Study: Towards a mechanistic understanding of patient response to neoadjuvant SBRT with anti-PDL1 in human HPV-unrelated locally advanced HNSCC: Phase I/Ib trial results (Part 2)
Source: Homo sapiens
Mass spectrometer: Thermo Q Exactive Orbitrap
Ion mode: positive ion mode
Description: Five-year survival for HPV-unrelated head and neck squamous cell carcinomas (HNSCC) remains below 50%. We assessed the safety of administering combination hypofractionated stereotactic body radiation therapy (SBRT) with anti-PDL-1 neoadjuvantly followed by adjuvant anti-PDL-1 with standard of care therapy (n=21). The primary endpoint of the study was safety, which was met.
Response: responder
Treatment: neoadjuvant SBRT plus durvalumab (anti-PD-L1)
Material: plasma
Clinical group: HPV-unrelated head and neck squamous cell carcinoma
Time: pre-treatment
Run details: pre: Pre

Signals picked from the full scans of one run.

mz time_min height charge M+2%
258.886 4.03 9.2e4 - -
240.039 4.03 9.1e4 - -
243.038 4.03 9.0e4 - -
191.978 4.03 8.4e4 - -
99.515 4.03 8.0e4 - -
105.016 4.03 8.0e4 - -
217.985 4.03 7.6e4 - -
164.006 4.03 6.8e4 - -
227.015 4.03 6.5e4 - -
140.011 4.03 6.4e4 - -
151.980 4.03 5.7e4 - -
168.484 4.04 2.0e5 - -
166.476 4.04 1.7e5 - -
141.951 4.04 1.2e5 - -
325.860 4.04 1.0e5 - -
179.506 4.04 1.0e5 - -
118.527 4.04 8.0e4 - -
176.927 4.04 7.5e4 - -
292.867 4.04 6.7e4 - -
194.117 4.04 6.6e4 - -
327.858 4.04 6.3e4 - -
81.053 4.04 6.0e4 - -
252.936 4.04 6.0e4 - -
146.961 4.04 5.7e4 - -
120.015 4.04 4.4e4 - -
193.504 4.04 2.5e5 - -
161.494 4.04 2.3e5 - -
201.991 4.04 2.2e5 - -
295.896 4.04 1.6e5 - -
184.485 4.04 1.1e5 - -
202.509 4.04 1.1e5 - -
332.910 4.04 7.7e4 - -
307.889 4.04 7.6e4 - -
184.933 4.04 7.5e4 - -
208.028 4.04 5.4e4 - -
177.018 4.04 4.5e4 - -
188.512 4.05 1.6e5 - -
184.961 4.05 1.1e5 - -
302.896 4.05 6.5e4 - -
155.974 4.06 1.9e5 - -
159.962 4.07 7.1e4 - -
220.040 4.07 4.4e4 - -
185.115 4.08 1.8e5 - -
169.997 4.08 1.8e5 - -
138.991 4.08 1.4e5 - -
112.985 4.08 8.1e4 - -
73.532 4.08 8.0e4 - -
187.984 4.08 6.6e4 - -
194.005 4.08 5.2e4 - -
115.979 4.08 3.7e4 - -
224.076 4.08 3.3e5 - -
236.938 4.08 1.3e5 - -
109.989 4.08 1.1e5 - -
251.074 4.08 5.6e4 - -
159.993 4.08 5.1e4 - -
205.045 4.09 1.5e5 - -
227.015 4.09 3.5e4 - -
98.016 4.09 8.2e4 - -
241.998 4.09 7.3e4 - -
211.004 4.09 5.5e4 - -
138.495 4.09 4.8e4 - -
134.530 4.09 4.8e4 - -
108.523 4.09 4.1e4 - -
240.987 4.10 5.6e4 - -
84.057 4.10 2.8e5 - -
217.998 4.10 1.3e5 - -
243.985 4.10 6.0e4 - -
109.969 4.10 4.7e4 - -
131.022 4.10 4.5e4 - -
98.984 4.11 1.4e5 - -
277.965 4.11 8.4e4 - -
124.041 4.11 5.3e4 - -
191.978 4.11 5.0e4 - -
188.997 4.12 1.8e5 - -
303.883 4.12 1.0e5 - -
204.967 4.12 9.7e4 - -
138.980 4.12 5.4e4 - -
135.084 4.12 5.1e4 - -
203.994 4.12 4.7e4 - -
283.262 4.12 4.2e4 - -
189.959 4.12 3.5e5 - -
214.003 4.12 1.4e5 - -
121.971 4.12 1.1e5 - -
149.966 4.12 8.9e4 - -
142.123 4.12 5.6e4 - -
176.927 4.12 5.4e4 - -
536.165 4.12 5.3e4 - -
85.067 4.12 5.1e4 - -
275.888 4.12 4.2e4 - -
120.025 4.13 1.1e5 - -
280.932 4.13 6.7e4 - -
95.060 4.13 4.8e4 - -
217.954 4.13 1.7e5 - -
138.991 4.13 1.6e5 - -
180.034 4.13 6.9e4 - -
347.012 4.13 6.8e4 - -
219.951 4.13 6.4e4 - -
170.469 4.13 6.1e4 - -
631.802 4.13 5.8e4 - -
322.948 4.13 4.6e4 - -
303.058 4.13 4.2e4 - -
161.003 4.14 1.9e5 - -
162.002 4.14 1.8e5 - -
163.998 4.14 1.4e5 - -
172.996 4.14 8.5e4 - -
230.982 4.14 8.3e4 - -
112.987 4.14 6.9e4 - -
278.897 4.14 5.0e4 - -
169.086 4.14 5.0e4 - -
156.966 4.14 2.2e5 - -
249.970 4.14 3.3e4 - -
68.993 4.15 3.1e5 - -
88.509 4.15 3.0e5 - -
204.024 4.15 1.7e5 - -
189.997 4.15 1.6e5 - -
192.990 4.15 1.3e5 - -
113.518 4.15 7.7e4 - -
117.934 4.15 7.2e4 - -
297.861 4.15 7.2e4 - -
107.517 4.15 6.1e4 - -
211.003 4.15 4.3e4 - -
247.467 4.15 4.3e4 - -
108.015 4.15 4.2e4 - -
174.127 4.15 4.1e4 - -
329.006 4.15 4.0e4 - -
149.940 4.15 3.5e4 - -
105.091 4.16 1.7e5 - -
164.995 4.16 1.2e5 - -
159.965 4.16 1.1e5 - -
191.956 4.16 1.0e5 - -
191.996 4.16 7.3e4 - -
183.029 4.16 5.3e4 - -
169.122 4.16 3.2e4 - -
191.992 4.16 1.0e5 - -
168.016 4.16 3.6e4 - -
117.028 4.17 9.2e4 - -
209.003 4.17 4.6e4 - -
170.977 4.17 3.5e4 - -
180.964 4.18 6.6e4 - -
293.854 4.18 6.1e4 - -
173.078 4.18 4.2e4 - -
285.867 4.18 3.7e4 - -
281.922 4.18 4.5e4 - -
94.547 4.18 4.2e4 - -
91.008 4.18 3.8e4 - -
279.894 4.19 3.5e4 - -
205.086 4.19 3.4e4 - -
105.963 4.19 3.4e4 - -
144.043 4.20 7.6e4 - -
96.515 4.20 4.5e4 - -
275.888 4.20 4.2e4 - -
113.518 4.20 3.9e4 - -
70.013 4.20 3.4e4 - -
101.011 4.20 3.3e4 - -
206.988 4.20 3.4e4 - -
203.994 4.20 3.3e4 - -
224.039 4.20 2.8e4 - -
88.503 4.21 3.8e4 - -
85.066 4.21 3.6e4 - -
199.001 4.21 3.7e4 - -
323.883 4.21 3.6e4 - -
245.034 4.22 4.1e4 - -
190.050 4.22 3.8e4 - -
329.918 4.22 3.5e4 - -
209.946 4.22 3.4e4 - -
297.896 4.22 3.0e4 - -
127.075 4.22 2.7e4 - -
122.060 4.23 3.1e4 - -
149.060 4.23 3.0e4 - -
112.987 4.24 3.8e4 - -
118.065 4.24 3.0e4 - -
169.006 4.24 2.9e4 - -
133.033 4.24 2.5e4 - -
105.954 4.24 2.3e4 - -
209.003 4.25 5.2e4 - -
191.962 4.25 4.2e4 - -
219.951 4.25 2.5e4 - -
119.025 4.25 3.8e4 - -
132.035 4.26 7.8e4 - -
123.080 4.27 2.3e4 - -
289.980 4.27 3.7e4 - -
94.547 4.27 3.6e4 - -
221.994 4.27 3.3e4 - -
193.965 4.27 3.0e4 - -
124.977 4.27 2.6e4 - -
278.897 4.28 3.6e4 - -
344.014 4.28 3.0e4 - -
303.920 4.28 3.3e4 - -
83.037 4.29 2.6e4 - -
99.092 4.31 2.4e4 - -
138.980 4.33 2.9e4 - -
70.013 4.33 2.6e4 - -
159.006 4.34 3.0e4 - -
166.980 4.34 2.6e4 - -
143.107 4.34 2.4e4 - -
112.520 4.34 1.3e5 - -
212.003 4.34 3.4e4 - -
113.107 4.34 2.7e4 - -
101.011 4.34 2.7e4 - -
124.040 4.34 2.4e4 - -
123.117 4.34 2.4e4 - -
129.054 4.35 3.8e4 - -
142.097 4.37 3.7e4 - -
144.138 4.37 3.0e4 - -
86.079 4.37 2.9e4 - -
101.011 4.37 2.5e4 - -
91.028 4.37 2.5e4 - -
112.076 4.37 2.3e4 - -
111.080 4.37 2.2e4 - -
110.522 4.37 4.1e5 - -
183.985 4.37 3.3e4 - -
129.954 4.37 2.6e4 - -
83.037 4.37 2.1e4 - -
83.536 4.38 2.7e4 - -
83.085 4.38 2.0e4 - -
129.102 4.38 3.1e4 - -
99.092 4.38 2.0e4 - -
138.055 4.39 2.4e4 - -
181.122 4.40 2.8e4 - -
197.117 4.40 2.6e4 - -
278.897 4.40 2.6e4 - -
110.522 4.41 3.1e5 - -
216.131 4.41 2.6e4 - -
97.040 4.41 2.4e4 - -
70.492 4.41 2.3e4 - -
185.153 4.41 2.3e4 - -
151.075 4.41 2.3e4 - -
322.948 4.42 3.1e4 - -
83.037 4.42 2.7e4 - -
157.122 4.43 2.0e4 - -
191.001 4.43 2.2e4 - -
129.054 4.45 2.9e4 - -
237.954 4.45 3.1e4 - -
203.994 4.45 2.8e4 - -
173.081 4.45 2.6e4 - -
126.055 4.45 2.4e4 - -
207.985 4.45 2.2e4 - -
83.085 4.45 2.2e4 - -
142.123 4.46 2.8e4 - -
116.082 4.46 2.5e4 - -
217.998 4.46 2.3e4 - -
118.065 4.46 2.1e4 - -
167.963 4.46 2.7e4 - -
334.911 4.47 3.6e4 - -
141.102 4.47 2.4e4 - -
333.914 4.47 2.2e4 - -
183.029 4.47 2.1e4 - -
88.509 4.48 3.2e4 - -
185.154 4.48 2.2e4 - -
101.011 4.48 3.3e4 - -
99.092 4.48 2.2e4 - -
91.028 4.50 2.4e4 - -
142.097 4.51 2.8e4 - -
135.101 4.51 2.0e4 - -
136.022 4.51 2.3e4 - -
111.080 4.51 2.3e4 - -
97.040 4.52 2.4e4 - -
172.018 4.52 2.3e4 - -
296.863 4.52 2.2e4 - -
69.994 4.52 1.9e4 - -
536.165 4.53 2.0e4 - -
247.943 4.53 2.5e4 - -
101.096 4.53 1.9e4 - -
129.054 4.54 3.2e4 - -
187.984 4.54 2.4e4 - -
195.138 4.54 2.4e4 - -
205.107 4.54 2.4e4 - -
145.133 4.54 2.2e4 - -
209.154 4.54 2.0e4 - -
101.011 4.55 2.2e4 - -
137.133 4.56 2.0e4 - -
227.200 4.56 2.1e4 - -
252.174 4.56 2.1e4 - -
142.962 4.57 4.0e4 - -
129.055 4.57 3.7e4 - -
290.977 4.57 2.9e4 - -
297.897 4.57 2.3e4 - -
297.861 4.57 2.1e4 - -
322.949 4.57 2.1e4 - -
207.985 4.57 2.0e4 - -
270.899 4.57 1.9e4 - -
344.014 4.57 1.9e4 - -
187.960 4.57 1.9e4 - -
84.960 4.57 1.7e4 - -
83.085 4.58 2.8e4 - -
173.081 4.58 2.4e4 - -
109.022 4.60 9.5e4 - -
97.065 4.60 2.6e4 - -
155.070 4.60 2.0e4 - -
103.956 4.60 2.1e4 - -
89.035 4.60 2.0e4 - -
101.011 4.61 2.7e4 - -
132.035 4.61 2.0e4 - -
199.998 4.62 2.7e4 - -
112.076 4.63 2.2e4 - -
150.014 4.64 2.2e4 - -
198.978 4.64 2.1e4 - -
96.515 4.64 2.0e4 - -
118.943 4.64 1.8e4 - -
99.014 4.65 1.2e5 - -
110.522 4.65 1.0e5 - -
297.897 4.65 2.3e4 - -
236.956 4.65 2.2e4 - -
172.997 4.65 2.1e4 - -
247.943 4.65 1.9e4 - -
297.860 4.65 1.8e4 - -
112.520 4.66 5.2e4 - -
115.039 4.66 2.0e4 - -
159.083 4.66 1.8e4 - -
179.107 4.66 1.7e4 - -
135.080 4.67 2.5e4 - -
128.971 4.67 2.3e4 - -
129.979 4.68 2.7e4 - -
166.980 4.68 2.4e4 - -
269.283 4.68 1.9e4 - -
158.081 4.69 2.6e4 - -
149.966 4.69 2.0e4 - -
83.536 4.70 2.3e4 - -
96.515 4.70 2.0e4 - -
211.131 4.70 2.0e4 - -
189.980 4.70 1.6e4 - -
112.520 4.70 5.7e4 - -
101.011 4.70 2.3e4 - -
207.985 4.70 1.7e4 - -
110.060 4.70 1.6e4 - -
252.174 4.71 2.0e4 - -
107.019 4.71 1.7e4 - -
197.153 4.71 1.6e4 - -
117.980 4.72 2.5e4 - -
371.020 4.72 1.9e4 - -
112.519 4.74 5.2e4 - -
152.036 4.74 2.2e4 - -
129.091 4.75 2.3e4 - -
173.081 4.75 2.2e4 - -
116.082 4.75 2.1e4 - -
209.153 4.75 2.1e4 - -
83.536 4.76 2.5e4 - -
197.117 4.76 2.3e4 - -
306.891 4.76 2.2e4 - -
159.945 4.76 2.0e4 - -
110.522 4.77 9.4e4 - -
216.131 4.77 2.5e4 - -
163.940 4.77 2.2e4 - -
111.080 4.77 2.1e4 - -
159.006 4.77 2.0e4 - -
127.123 4.77 2.0e4 - -
106.050 4.77 1.9e4 - -
207.985 4.77 1.9e4 - -
99.014 4.77 9.2e4 - -
157.994 4.77 2.7e4 - -
128.971 4.77 2.5e4 - -
182.948 4.77 2.5e4 - -
304.891 4.77 2.3e4 - -
142.097 4.77 1.8e4 - -
85.040 4.77 1.7e4 - -
237.954 4.81 2.0e4 - -
96.515 4.83 2.6e4 - -
173.117 4.83 2.2e4 - -
187.984 4.83 2.6e4 - -
157.097 4.83 2.0e4 - -
137.079 4.83 1.7e4 - -
112.520 4.84 5.7e4 - -
101.012 4.84 3.0e4 - -
191.993 4.84 2.2e4 - -
153.937 4.84 2.2e4 - -
250.147 4.84 2.1e4 - -
344.014 4.84 2.0e4 - -
166.980 4.84 2.0e4 - -
213.185 4.84 1.9e4 - -
214.988 4.85 2.3e4 - -
290.887 4.85 2.1e4 - -
270.899 4.85 2.0e4 - -
113.107 4.85 1.9e4 - -
99.014 4.86 9.0e4 - -
198.978 4.86 2.1e4 - -
136.022 4.87 2.0e4 - -
241.216 4.88 2.4e4 - -
165.091 4.88 1.8e4 - -
197.154 4.88 1.6e4 - -
290.977 4.90 2.3e4 - -
83.049 4.90 2.2e4 - -
99.092 4.90 2.7e4 - -
205.107 4.90 2.1e4 - -
83.536 4.90 2.1e4 - -
130.123 4.90 1.9e4 - -
189.979 4.91 1.7e4 - -
183.032 4.92 2.3e4 - -
117.980 4.92 2.2e4 - -
101.011 4.92 2.4e4 - -
126.091 4.93 2.0e4 - -
113.107 4.93 1.9e4 - -
106.050 4.93 1.7e4 - -
99.014 4.96 8.2e4 - -
172.169 4.96 2.0e4 - -
212.021 4.96 1.9e4 - -
290.886 4.96 1.8e4 - -
250.147 4.96 1.7e4 - -
96.515 4.97 2.1e4 - -
83.536 4.97 2.3e4 - -
